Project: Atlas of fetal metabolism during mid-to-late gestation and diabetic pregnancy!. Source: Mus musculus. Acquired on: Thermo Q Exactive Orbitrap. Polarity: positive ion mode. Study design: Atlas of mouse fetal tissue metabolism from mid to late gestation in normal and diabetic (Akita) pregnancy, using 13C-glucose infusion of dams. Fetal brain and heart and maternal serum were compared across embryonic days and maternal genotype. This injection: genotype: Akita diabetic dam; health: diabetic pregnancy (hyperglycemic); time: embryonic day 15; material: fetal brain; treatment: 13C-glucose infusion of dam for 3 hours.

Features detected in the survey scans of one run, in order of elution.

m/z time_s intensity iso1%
352.9695 992 5.6e3 -
190.9565 992 4.3e3 -
198.0001 995 3.9e4 -
351.9354 995 2.9e4 -
378.8985 995 1.5e4 -
202.0676 995 1.4e4 -
120.0233 995 1.3e4 -
450.0079 995 7.8e3 -
260.9963 995 6.8e3 -
232.1167 995 5.9e3 -
294.0236 995 5.8e3 -
118.0903 995 5.2e3 -
106.9714 995 5.0e3 -
205.1174 995 4.9e3 -
314.1775 995 4.9e3 -
272.2569 995 4.2e3 -
256.9818 999 8.3e3 -
245.0187 999 8.3e3 -
203.9927 999 8.1e3 -
137.9797 999 6.1e3 -
174.1481 999 6.0e3 -
445.0529 999 5.4e3 -
288.2516 999 4.7e3 -
189.1477 999 4.6e3 -
346.9799 1002 2.4e4 -
233.9665 1002 1.5e4 -
180.0020 1002 7.6e3 -
259.9614 1002 7.4e3 -
252.0476 1002 6.7e3 -
154.9895 1002 6.3e3 -
453.9004 1002 5.8e3 -
355.9435 1002 5.6e3 -
129.0905 1002 4.8e3 -
304.9352 1002 4.6e3 -
134.0442 1002 4.4e3 -
199.9790 1006 7.1e3 -
207.1234 1006 5.0e3 -
197.0160 1009 7.1e4 -
212.0740 1009 1.3e4 -
403.9356 1009 9.2e3 -
437.9226 1009 7.9e3 -
201.1226 1009 6.2e3 -
399.1422 1009 5.5e3 -
124.0433 1009 4.7e3 -
212.0899 1013 1.1e5 -
212.1371 1013 1.7e4 -
274.9425 1013 1.7e4 -
144.0423 1013 7.2e3 -
100.0393 1013 4.9e3 -
274.9924 1016 2.8e4 -
212.1204 1016 8.0e3 -
155.9894 1016 5.3e3 -
90.1108 1016 4.9e3 -
299.2564 1016 4.5e3 -
353.2050 1016 4.1e3 -
212.0615 1020 5.7e4 -
297.9585 1020 3.5e4 -
173.0161 1020 1.6e4 -
212.0682 1020 1.2e4 -
300.9215 1020 1.1e4 -
286.1996 1020 5.6e3 -
189.1221 1020 5.0e3 -
159.1008 1020 4.2e3 -
212.1771 1023 2.5e4 -
156.0020 1023 8.1e3 -
167.0460 1023 6.5e3 -
172.1687 1023 6.0e3 -
445.1621 1023 4.0e3 -
174.0001 1026 1.8e4 -
157.0852 1026 7.7e3 -
226.1788 1026 5.1e3 -
282.9713 1026 4.9e3 -
212.0581 1030 4.8e4 -
239.1477 1030 5.7e3 -
102.0129 1033 6.7e3 -
299.9546 1033 5.3e3 -
161.0494 1033 4.3e3 -
273.9585 1036 4.7e4 -
161.9980 1036 8.0e3 -
78.9559 1036 5.4e3 -
213.1838 1036 4.5e3 -
222.9452 1040 8.3e3 -
84.0446 1040 4.4e3 -
536.1621 1040 4.4e3 -
199.9951 1043 2.0e4 -
359.9202 1043 1.1e4 -
438.8378 1043 5.1e3 -
294.0543 1043 5.1e3 -
189.1222 1043 4.8e3 -
213.1224 1043 4.4e3 -
219.9818 1047 3.8e4 -
374.9013 1047 2.1e4 -
220.9183 1047 6.6e3 -
95.0396 1047 4.8e3 -
159.1010 1047 4.2e3 -
418.8908 1050 1.7e4 -
215.9724 1050 1.1e4 -
173.1278 1050 8.8e3 -
123.0067 1050 6.7e3 -
458.8834 1050 5.6e3 -
236.1113 1050 5.5e3 -
251.0531 1050 4.8e3 -
296.9244 1054 3.2e4 -
340.9138 1054 2.2e4 -
136.9492 1054 1.9e4 -
196.9660 1054 1.1e4 -
178.9678 1054 1.1e4 -
356.0039 1054 7.7e3 -
111.1167 1054 5.9e3 -
88.0579 1054 4.8e3 -
195.9819 1057 2.7e4 -
126.0521 1057 1.4e4 -
378.8721 1057 9.5e3 -
162.0698 1057 9.0e3 -
215.0753 1057 8.0e3 -
384.9031 1057 7.9e3 -
261.9445 1057 6.9e3 -
258.9271 1057 5.8e3 -
103.1229 1057 5.3e3 -
83.0606 1057 4.3e3 -
120.9719 1061 6.0e4 13
212.0616 1061 4.6e4 -
203.9548 1061 3.2e4 -
198.9609 1061 1.2e4 -
422.8626 1061 1.1e4 -
96.9573 1061 1.1e4 -
340.0270 1061 7.9e3 -
524.8544 1061 6.9e3 -
278.9265 1061 6.5e3 -
200.9498 1061 6.0e3 -
242.9089 1061 5.7e3 -
314.0474 1061 5.4e3 -
206.1380 1061 4.8e3 -
212.1284 1064 4.8e4 -
162.9283 1064 3.4e4 -
244.9012 1064 6.9e3 -
224.9401 1064 6.3e3 -
244.9325 1064 5.6e3 -
214.9382 1064 5.1e3 -
260.9106 1067 9.2e3 -
321.9110 1067 6.2e3 -
284.9258 1067 6.1e3 -
462.8557 1067 5.8e3 -
146.9248 1067 5.5e3 -
140.9584 1067 4.6e3 -
137.0243 1067 4.5e3 -
186.9431 1071 1.2e5 12
164.9293 1071 4.6e4 -
256.0576 1071 4.6e4 -
218.9475 1071 3.5e4 -
362.8956 1071 2.1e4 -
296.0497 1071 2.1e4 -
406.8851 1071 1.5e4 -
262.9369 1071 1.3e4 -
264.9321 1071 1.1e4 -
298.9201 1071 1.1e4 -
218.8943 1071 1.0e4 -
306.9267 1071 9.6e3 -
380.0190 1071 6.2e3 -
528.8265 1071 5.6e3 -
91.0539 1071 4.9e3 -
284.8657 1071 4.7e3 -
202.9207 1074 7.4e4 -
140.9708 1074 6.2e4 -
228.9497 1074 2.0e4 -
340.0391 1074 1.4e4 -
328.9083 1074 1.3e4 -
280.9098 1074 8.6e3 -
384.8772 1074 6.7e3 -
143.0295 1074 4.6e3 -
226.9352 1078 9.6e4 11
292.9065 1078 7.1e4 14
206.9424 1078 4.9e4 -
268.8918 1078 4.7e4 -
180.9631 1078 3.3e4 -
250.9317 1078 2.5e4 -
186.9110 1078 2.2e4 -
226.9031 1078 2.1e4 -
362.0209 1078 1.9e4 -
184.9604 1078 1.6e4 -
266.8954 1078 1.3e4 -
284.9185 1078 1.2e4 -
306.9005 1078 9.5e3 -
204.9217 1078 9.4e3 -
424.0211 1078 8.2e3 -
188.0261 1078 6.3e3 -
450.8484 1078 6.1e3 -
240.9292 1078 5.7e3 -
252.0236 1078 5.5e3 -
159.1008 1078 4.7e3 -
158.1644 1081 1.3e5 -
484.8926 1081 5.1e4 -
358.8778 1081 4.7e4 -
398.8704 1081 3.5e4 -
464.8418 1081 3.3e4 -
308.8842 1081 2.8e4 -
312.9056 1081 2.8e4 -
374.8549 1081 1.9e4 -
356.8952 1081 1.8e4 -
212.1163 1081 1.6e4 -
